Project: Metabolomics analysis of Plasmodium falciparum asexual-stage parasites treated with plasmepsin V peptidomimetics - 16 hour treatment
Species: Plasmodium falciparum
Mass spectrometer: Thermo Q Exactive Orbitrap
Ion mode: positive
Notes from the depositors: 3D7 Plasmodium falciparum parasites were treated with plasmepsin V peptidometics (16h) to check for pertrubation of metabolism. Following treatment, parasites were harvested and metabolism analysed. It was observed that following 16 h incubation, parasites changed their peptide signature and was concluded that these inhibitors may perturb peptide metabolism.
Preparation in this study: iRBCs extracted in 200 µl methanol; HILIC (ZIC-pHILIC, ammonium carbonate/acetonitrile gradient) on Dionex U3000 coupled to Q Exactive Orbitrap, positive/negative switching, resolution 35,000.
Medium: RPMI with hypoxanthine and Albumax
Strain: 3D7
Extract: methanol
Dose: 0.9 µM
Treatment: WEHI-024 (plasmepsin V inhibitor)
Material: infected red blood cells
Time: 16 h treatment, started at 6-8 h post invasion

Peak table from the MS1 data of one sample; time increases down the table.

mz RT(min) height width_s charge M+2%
180.065 8.43 2.6e5 15 - -
134.027 8.43 9.8e4 9 - -
340.302 8.43 8.5e4 33 - -
128.963 8.43 7.3e4 7 - -
257.150 8.43 4.6e4 9 - -
1094.746 8.45 9.5e4 49 - -
235.080 8.45 7.0e4 9 - -
305.124 8.45 6.3e4 15 - -
605.801 8.45 4.6e4 12 - -
230.247 8.45 4.2e4 8 - -
320.904 8.45 3.8e4 9 - -
387.247 8.45 3.6e4 13 - -
314.280 8.46 5.2e4 7 - -
231.185 8.46 5.2e4 7 - -
843.800 8.46 4.4e4 9 - -
748.327 8.46 4.0e4 6 - -
1200.711 8.48 5.6e4 12 - -
213.177 8.48 4.4e4 9 - -
605.304 8.49 5.7e4 7 - -
284.222 8.49 5.5e4 24 - -
190.050 8.49 5.5e4 10 - -
1116.733 8.49 4.9e4 8 - -
242.100 8.51 3.5e5 15 1 -
329.005 8.51 7.7e4 6 - -
633.849 8.51 6.8e4 34 - -
302.117 8.51 6.1e4 13 - -
1262.707 8.51 5.8e4 9 - -
227.199 8.51 5.6e4 10 - -
118.122 8.51 3.9e4 8 - -
670.440 8.51 3.8e4 9 - -
874.298 8.52 4.9e4 9 - -
146.980 8.54 1.6e5 92 - -
843.299 8.54 7.8e4 9 - -
1063.746 8.54 6.5e4 11 - -
885.793 8.54 6.4e4 7 - -
497.306 8.54 4.4e4 21 - -
424.279 8.54 4.3e4 6 - -
381.878 8.54 4.2e4 55 - -
304.248 8.54 3.7e4 25 - -
128.936 8.56 7.0e4 8 - -
1180.707 8.56 4.1e4 8 - -
365.206 8.56 3.8e4 13 - -
268.103 8.57 2.2e5 19 - -
340.328 8.57 6.4e4 14 - -
214.144 8.57 5.0e4 12 - -
199.169 8.57 4.8e4 7 - -
728.323 8.57 3.7e4 8 - -
128.963 8.59 7.0e4 8 - -
392.287 8.59 6.6e4 8 - -
302.564 8.59 4.4e4 11 - -
843.802 8.59 4.1e4 4 - -
831.810 8.60 1.6e5 64 - -
171.149 8.60 1.1e5 115 - -
340.203 8.60 5.6e4 16 - -
969.274 8.60 5.2e4 13 - -
1011.264 8.60 4.7e4 11 - -
1053.253 8.60 4.1e4 9 - -
251.069 8.62 5.0e4 9 - -
832.310 8.63 5.1e4 23 - -
497.337 8.63 4.8e4 25 - -
517.865 8.63 4.5e4 7 - -
160.133 8.63 4.5e4 12 - -
1125.746 8.63 4.3e4 9 - -
403.885 8.63 3.8e4 10 - -
235.136 8.63 3.8e4 9 - -
592.798 8.65 6.4e4 11 - -
1105.735 8.65 6.2e4 24 - -
190.107 8.65 4.6e4 5 - -
227.138 8.65 4.4e4 6 - -
497.856 8.65 4.3e4 9 - -
810.595 8.65 3.7e4 11 - -
435.854 8.67 5.6e4 6 - -
717.330 8.67 4.7e4 11 - -
854.295 8.67 3.8e4 8 - -
633.347 8.67 3.7e4 28 - -
413.790 8.68 6.2e4 6 - -
342.246 8.68 5.1e4 5 - -
151.032 8.68 4.3e4 9 - -
1032.754 8.68 3.9e4 9 - -
302.149 8.70 1.9e5 29 1 -
885.292 8.70 6.4e4 8 - -
250.160 8.70 4.7e4 9 - -
132.964 8.70 3.7e4 13 - -
663.847 8.71 1.7e5 49 - -
601.846 8.71 1.2e5 9 - -
590.855 8.71 1.2e5 79 - -
236.922 8.71 6.2e4 4 - -
1147.729 8.71 5.5e4 13 - -
1095.742 8.71 4.9e4 8 - -
917.767 8.71 4.6e4 9 - -
348.773 8.71 4.1e4 7 - -
957.784 8.73 1.0e5 27 - -
559.856 8.73 7.7e4 13 - -
506.873 8.73 6.3e4 11 - -
475.873 8.73 5.5e4 12 - -
1242.701 8.73 5.5e4 13 - -
1096.721 8.73 4.7e4 5 - -
759.319 8.73 4.2e4 10 - -
215.139 8.75 1.8e5 30 - -
527.886 8.75 9.0e4 14 - -
196.133 8.75 4.4e4 8 - -
212.033 8.76 1.4e5 52 - -
300.204 8.76 9.1e4 17 - -
227.152 8.76 5.7e4 15 - -
128.963 8.78 7.4e4 12 - -
114.091 8.79 9.6e4 44 - -
843.801 8.79 4.7e4 10 - -
675.337 8.79 4.1e4 8 - -
151.061 8.81 2.5e5 12 - -
789.818 8.81 1.6e5 113 - -
173.043 8.81 5.1e4 5 - -
185.042 8.81 5.0e4 15 - -
528.855 8.81 4.8e4 7 - -
499.827 8.81 4.3e4 4 - -
682.518 8.81 3.9e4 18 - -
691.417 8.82 8.8e4 10 - -
343.160 8.82 8.2e4 10 - -
363.244 8.82 6.1e4 5 - -
381.903 8.82 6.0e4 12 1 -
148.039 8.82 5.8e4 6 - -
317.172 8.82 5.2e4 15 - -
1262.709 8.82 4.3e4 15 - -
170.950 8.82 4.2e4 11 - -
266.150 8.82 4.1e4 11 - -
885.793 8.84 7.1e4 8 - -
128.963 8.84 6.6e4 13 - -
466.843 8.86 6.5e4 29 - -
296.051 8.86 5.6e4 6 - -
811.800 8.89 1.0e5 41 - -
1158.720 8.89 5.5e4 20 - -
581.837 8.89 5.4e4 6 - -
928.755 8.89 4.9e4 14 - -
132.065 8.90 1.1e5 17 - -
173.080 8.90 4.8e4 7 - -
163.075 8.90 3.8e4 43 - -
497.337 8.90 3.7e4 22 - -
146.081 8.92 4.3e4 6 - -
361.139 8.93 1.6e5 16 1 -
1074.736 8.93 8.9e4 11 - -
383.120 8.93 5.6e4 8 - -
1011.266 8.93 4.9e4 22 - -
528.855 8.93 4.8e4 8 - -
748.328 8.93 3.6e4 11 - -
758.819 8.95 1.9e5 90 - -
1178.730 8.95 9.1e4 15 - -
128.943 8.95 5.7e4 11 - -
340.313 8.95 4.3e4 6 - -
618.180 8.95 3.9e4 18 - -
1095.249 8.95 3.7e4 11 - -
1063.747 8.97 6.8e4 7 - -
453.277 8.97 6.4e4 27 - -
539.846 8.97 4.7e4 6 - -
801.311 9.00 6.3e4 6 - -
864.783 9.00 5.5e4 5 - -
1200.711 9.00 4.4e4 9 - -
1011.765 9.00 4.2e4 7 - -
173.128 9.00 3.7e4 8 - -
414.234 9.01 8.4e4 16 - -
696.818 9.01 4.6e4 21 - -
675.336 9.01 4.3e4 19 - -
274.121 9.01 4.0e4 12 - -
1012.737 9.03 4.6e4 5 - -
106.971 9.04 1.1e5 105 - -
146.117 9.04 4.7e4 9 - -
1041.765 9.06 8.3e4 23 - -
177.055 9.06 4.8e4 5 - -
475.873 9.06 4.3e4 7 - -
85.028 9.06 4.3e4 6 - -
100.112 9.08 1.1e5 8 - -
853.792 9.08 1.1e5 38 - -
727.818 9.08 1.1e5 62 - -
128.964 9.08 7.7e4 16 - -
1083.757 9.08 5.5e4 7 - -
928.755 9.08 5.4e4 9 - -
213.177 9.08 3.6e4 28 - -
843.298 9.09 6.0e4 9 - -
308.568 9.09 4.1e4 14 - -
357.282 9.11 7.6e4 80 - -
801.811 9.11 5.7e4 9 - -
256.059 9.12 1.3e5 73 - -
915.791 9.12 1.2e5 42 - -
342.265 9.12 5.8e4 10 - -
252.133 9.12 5.1e4 11 - -
156.077 9.12 4.2e4 11 - -
175.119 9.12 3.6e4 23 - -
218.110 9.14 7.4e4 12 - -
790.319 9.14 5.0e4 11 - -
1095.746 9.14 4.6e4 12 - -
969.274 9.14 4.5e4 9 - -
1032.750 9.15 6.5e4 6 - -
1231.708 9.15 5.9e4 13 - -
424.278 9.15 4.2e4 12 - -
927.285 9.15 4.2e4 13 - -
674.836 9.19 1.9e5 96 - -
895.782 9.19 1.0e5 25 - -
780.800 9.19 4.9e4 13 - -
789.616 9.19 4.1e4 9 - -
999.773 9.20 9.9e4 26 - -
537.874 9.22 1.1e5 14 - -
759.318 9.22 5.3e4 9 - -
